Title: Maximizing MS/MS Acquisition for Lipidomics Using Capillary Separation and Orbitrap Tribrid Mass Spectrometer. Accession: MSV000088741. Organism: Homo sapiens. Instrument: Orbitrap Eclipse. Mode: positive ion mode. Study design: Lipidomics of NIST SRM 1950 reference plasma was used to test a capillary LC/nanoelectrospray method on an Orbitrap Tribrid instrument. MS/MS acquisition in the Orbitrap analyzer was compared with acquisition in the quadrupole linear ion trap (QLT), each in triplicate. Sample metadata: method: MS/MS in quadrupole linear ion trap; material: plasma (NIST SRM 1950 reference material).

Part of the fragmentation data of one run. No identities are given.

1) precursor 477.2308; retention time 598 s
strong (>30%): 149.020 167.033 168.036 221.054 222.006 225.062 226.040 239.078 240.071 295.146 296.119 298.942 300.077 370.105

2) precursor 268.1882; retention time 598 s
strong (>30%): 56.917 250.130
medium (5-30%): 88.922 95.040 109.148 123.030 124.100 133.086 135.121 148.076 149.059 152.036 177.043 240.099

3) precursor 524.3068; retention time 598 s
strong (>30%): 123.104 524.309
medium (5-30%): 81.040 96.993 99.133 100.994 111.050 113.036 141.058 143.130 166.050 184.121 201.917 506.204

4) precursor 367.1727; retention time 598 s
strong (>30%): 203.044
medium (5-30%): 58.930 123.106 144.956 202.129 226.046 244.020 293.157 349.245
weak (<5%): 56.999 162.979 187.027 285.115 309.191

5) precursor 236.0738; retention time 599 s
strong (>30%): 56.944 58.062 94.970 140.930 180.115 218.981
medium (5-30%): 58.959 104.022 105.063 121.052 133.084 159.111 179.133 218.202

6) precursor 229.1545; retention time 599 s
strong (>30%): 54.991 69.043 95.090 100.108
medium (5-30%): 66.918 81.019 83.005 96.048 97.102 108.066 109.086 110.119 123.167 151.060

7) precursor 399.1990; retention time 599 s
strong (>30%): 57.049 102.090 123.133 143.061 184.135 193.148 199.079 202.165 213.055
medium (5-30%): 83.977 101.020 111.029 246.133 265.192

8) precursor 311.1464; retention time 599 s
strong (>30%): 221.051 225.064 239.003
medium (5-30%): 57.002 73.008 81.048 91.051 123.112 147.005 165.053 227.026 237.043 251.173 293.119

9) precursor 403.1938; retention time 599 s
strong (>30%): 99.035 100.079 123.049 202.042 225.060 226.045 240.047 295.987 403.190
medium (5-30%): 184.161 222.118 239.101 255.130 258.108

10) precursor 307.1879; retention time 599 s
strong (>30%): 307.185
medium (5-30%): 99.079 121.011 123.048 133.024 148.981 165.066 189.030 249.204 271.180 289.210
weak (<5%): 58.955 109.114 261.027

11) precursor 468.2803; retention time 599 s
strong (>30%): 84.030 96.975 99.133 99.980 101.046 111.027 115.141 123.024 125.042 142.137 184.132 195.013 284.351 291.703

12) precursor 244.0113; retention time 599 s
strong (>30%): 54.934 83.045 163.141 180.170 226.146
medium (5-30%): 57.008 72.974 81.030 85.041 95.111 102.020 107.047 121.093 198.247
